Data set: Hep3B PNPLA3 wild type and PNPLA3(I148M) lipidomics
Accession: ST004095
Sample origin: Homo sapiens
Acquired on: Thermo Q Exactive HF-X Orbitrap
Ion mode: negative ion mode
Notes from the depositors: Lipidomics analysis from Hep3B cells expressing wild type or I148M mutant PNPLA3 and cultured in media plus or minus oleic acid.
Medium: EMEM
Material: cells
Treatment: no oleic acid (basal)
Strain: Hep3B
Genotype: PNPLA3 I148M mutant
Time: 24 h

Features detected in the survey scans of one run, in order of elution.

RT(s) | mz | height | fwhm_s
1335 | 528.9306 | 3.9e4 | 24
1337 | 241.9960 | 1.0e5 | 7
1337 | 308.9159 | 5.8e4 | 5
1337 | 636.6384 | 4.2e4 | 18
1337 | 442.8940 | 1.2e5 | 23
1338 | 510.8812 | 9.8e4 | 43
1338 | 578.8687 | 8.2e4 | 42
1338 | 280.8982 | 5.5e4 | 17
1338 | 295.9514 | 4.8e4 | 10
1338 | 248.9359 | 4.8e4 | 8
1338 | 497.4395 | 4.0e4 | 196
1339 | 300.9749 | 2.0e5 | 326
1339 | 249.0323 | 1.4e5 | 17
1344 | 468.8963 | 1.1e5 | 16
1344 | 606.9473 | 9.0e4 | 71
1344 | 392.9561 | 6.2e4 | 17
1344 | 376.9036 | 5.4e4 | 13
1344 | 458.8678 | 4.2e4 | 11
1345 | 374.9065 | 1.6e5 | 19
1345 | 296.8928 | 7.8e4 | 21
1345 | 572.9243 | 7.4e4 | 36
1345 | 460.9434 | 4.6e4 | 19
1345 | 556.8807 | 3.9e4 | 16
1345 | 249.0360 | 9.5e4 | 17
1345 | 248.9760 | 8.2e4 | 8
1345 | 604.8716 | 7.6e4 | 21
1345 | 582.8803 | 6.0e4 | 22
1345 | 526.8549 | 4.0e4 | 25
1346 | 248.8844 | 1.0e5 | 15
1347 | 538.9596 | 1.3e5 | 49
1366 | 248.8893 | 9.1e4 | 23
1366 | 249.0288 | 6.3e4 | 12
1367 | 248.9724 | 3.6e5 | 16
1367 | 249.0355 | 7.9e4 | 8
1367 | 714.8442 | 4.8e4 | 11
1369 | 782.8315 | 3.8e4 | 37
1373 | 248.8912 | 5.0e4 | 8
1373 | 751.7169 | 3.8e4 | 20
1377 | 248.9724 | 3.6e5 | 32
1378 | 248.8884 | 7.6e4 | 11
1385 | 677.5434 | 4.3e4 | 26
1386 | 860.5903 | 1.7e5 | 32
1386 | 781.6074 | 4.6e4 | 21
1387 | 844.5952 | 8.9e4 | 20
1387 | 542.4864 | 4.5e4 | 30
1388 | 793.6292 | 2.5e5 | 34
1388 | 815.6042 | 1.3e5 | 33
1388 | 214.4106 | 5.7e4 | 19
1388 | 1017.8369 | 4.8e4 | 16
1389 | 777.6339 | 9.4e4 | 22
1391 | 795.5878 | 4.4e4 | 32
1391 | 812.5854 | 3.9e4 | 29
1392 | 778.6373 | 5.6e4 | 16
1393 | 798.6060 | 3.3e5 | 32
1396 | 214.4131 | 5.4e4 | 9
1397 | 843.5926 | 1.5e5 | 19
1397 | 770.5744 | 5.6e4 | 33
1397 | 514.4546 | 5.3e4 | 53
1398 | 799.6094 | 1.1e5 | 20
1399 | 1012.8744 | 7.8e4 | 38
1399 | 462.3226 | 7.1e4 | 125
1399 | 732.6250 | 6.4e4 | 106
1399 | 567.5364 | 4.8e4 | 15
1399 | 1018.8403 | 4.1e4 | 44
1400 | 249.0339 | 7.6e4 | 28
1400 | 776.5452 | 3.9e4 | 10
1401 | 713.6203 | 2.1e5 | 118
1401 | 455.4105 | 9.4e4 | 32
1401 | 248.8903 | 9.1e4 | 8
1401 | 510.8812 | 8.4e4 | 13
1401 | 486.9968 | 7.5e4 | 6
1401 | 637.5902 | 6.4e4 | 32
1401 | 541.4644 | 5.9e4 | 25
1401 | 229.1442 | 4.3e4 | 20
1401 | 486.0025 | 4.2e4 | 6
1401 | 782.8319 | 4.2e4 | 21
1402 | 467.4468 | 3.8e5 | 118
1402 | 453.4313 | 3.5e5 | 124
1402 | 509.4938 | 3.5e5 | 24
1402 | 439.4156 | 3.2e5 | 112
1402 | 701.5842 | 3.2e5 | 174
1402 | 495.4784 | 2.9e5 | 47
1402 | 537.5253 | 2.8e5 | 9
1402 | 425.4001 | 2.7e5 | 103
1402 | 523.5095 | 2.4e5 | 65
1402 | 565.5564 | 1.8e5 | 10
1402 | 551.5410 | 1.7e5 | 24
1402 | 483.4419 | 1.0e5 | 112
1402 | 635.6345 | 1.0e5 | 9
1402 | 649.6506 | 8.7e4 | 12
1402 | 498.1531 | 8.4e4 | 7
1402 | 511.4733 | 8.1e4 | 9
1402 | 582.5307 | 8.1e4 | 38
1402 | 296.8929 | 7.3e4 | 9
1402 | 539.5051 | 6.7e4 | 12
1402 | 674.9343 | 6.5e4 | 24
1402 | 677.6819 | 6.3e4 | 7
1402 | 369.3374 | 5.3e4 | 31
1402 | 216.9806 | 5.0e4 | 13
1402 | 803.8224 | 4.7e4 | 18
1402 | 465.4310 | 4.6e4 | 36
1402 | 595.5679 | 4.4e4 | 14
1402 | 831.8542 | 4.3e4 | 6
1402 | 441.3947 | 4.2e4 | 15
1402 | 444.8912 | 4.0e4 | 15
1402 | 693.6523 | 4.0e4 | 19
1402 | 248.9363 | 3.9e4 | 15
1402 | 469.9134 | 3.9e4 | 12
1403 | 397.3686 | 1.9e5 | 138
1403 | 411.3844 | 1.5e5 | 52
1403 | 241.9960 | 1.4e5 | 6
1403 | 593.5879 | 1.3e5 | 13
1403 | 579.5721 | 1.2e5 | 12
1403 | 607.6038 | 1.1e5 | 8
1403 | 621.6193 | 1.0e5 | 10
1403 | 757.6463 | 9.5e4 | 121
1403 | 242.9944 | 8.8e4 | 5
1403 | 728.6031 | 6.5e4 | 102
1403 | 383.3531 | 6.2e4 | 43
1403 | 401.9255 | 5.6e4 | 10
1403 | 469.4261 | 4.7e4 | 26
1403 | 569.4948 | 4.2e4 | 21
1403 | 525.4898 | 3.9e4 | 6
1404 | 248.8852 | 7.9e4 | 12
1404 | 348.9540 | 6.6e4 | 11
1404 | 742.9223 | 4.9e4 | 90
1404 | 297.0591 | 4.3e4 | 58
1405 | 646.8565 | 5.7e4 | 24
1405 | 484.4454 | 4.6e4 | 47
1406 | 583.5308 | 2.7e5 | 185
1406 | 1011.8709 | 1.0e5 | 152
1406 | 214.4095 | 8.3e4 | 15
1406 | 723.6265 | 4.4e4 | 157
1408 | 556.5020 | 1.6e5 | 154
1408 | 597.5466 | 6.3e4 | 34
1408 | 659.4539 | 4.3e4 | 111
1409 | 696.6584 | 4.8e4 | 23
1410 | 214.4134 | 5.3e4 | 8
1410 | 629.4431 | 5.3e4 | 135
1410 | 299.2591 | 3.9e4 | 153
1412 | 569.5150 | 7.1e4 | 92
1413 | 737.5804 | 1.2e5 | 98
1415 | 1079.8582 | 4.1e4 | 32
1417 | 695.6552 | 6.8e4 | 96
1417 | 743.6326 | 4.8e4 | 58
1418 | 486.4229 | 5.2e4 | 40
1420 | 541.4847 | 9.4e4 | 157
1420 | 703.5904 | 5.2e4 | 54
1422 | 610.5615 | 7.2e4 | 146
1423 | 249.0308 | 5.2e4 | 20
1423 | 688.9573 | 3.9e4 | 144
1424 | 639.5942 | 1.4e5 | 156
1424 | 650.6542 | 4.1e4 | 44
1425 | 727.6005 | 1.1e5 | 149
1425 | 213.9105 | 5.6e4 | 105
1425 | 227.9816 | 5.6e4 | 106
1425 | 315.2539 | 4.8e4 | 11
1425 | 711.6540 | 4.1e4 | 47
1426 | 727.6480 | 8.5e4 | 120
1429 | 677.5438 | 6.0e4 | 82
1430 | 794.6327 | 1.6e5 | 97
1430 | 717.6114 | 4.7e4 | 80
1431 | 1096.8566 | 9.5e4 | 35
1433 | 249.0353 | 3.9e4 | 17
1433 | 1141.8423 | 3.8e4 | 23
1436 | 778.6376 | 6.1e4 | 36
1438 | 525.4708 | 4.7e4 | 196
1439 | 621.4749 | 4.4e4 | 40
1439 | 553.5021 | 4.0e4 | 177
1441 | 743.5955 | 1.8e5 | 155
1441 | 203.9285 | 5.4e4 | 10
1441 | 249.0294 | 5.3e4 | 9
1441 | 277.1445 | 5.1e4 | 38
1441 | 693.6523 | 3.9e4 | 25
1442 | 581.5277 | 1.4e5 | 185
1442 | 329.2333 | 4.9e4 | 72
1443 | 609.5583 | 1.6e5 | 180
1443 | 286.0268 | 8.8e4 | 10
1443 | 612.5649 | 8.6e4 | 97
1443 | 271.2281 | 4.2e4 | 32
1443 | 1013.8777 | 4.2e4 | 42
1444 | 555.4989 | 3.6e5 | 185
1444 | 513.4519 | 1.1e5 | 151
1444 | 440.4190 | 9.3e4 | 127
1444 | 471.4043 | 7.3e4 | 70
1444 | 398.3721 | 6.0e4 | 14
1444 | 758.6501 | 4.7e4 | 93
1444 | 557.5031 | 4.6e4 | 19
1444 | 456.4141 | 3.9e4 | 46
1444 | 215.0046 | 3.9e4 | 37
1444 | 709.6465 | 2.9e5 | 179
1444 | 528.4701 | 2.1e5 | 156
1444 | 214.4134 | 6.7e4 | 25
1444 | 249.0347 | 6.4e4 | 7
1444 | 471.3871 | 4.3e4 | 125
1444 | 593.4435 | 3.8e4 | 41
1445 | 774.6445 | 4.0e4 | 56
1446 | 500.4387 | 1.3e5 | 157
1447 | 248.9726 | 3.5e5 | 100
1447 | 407.1687 | 4.2e4 | 52
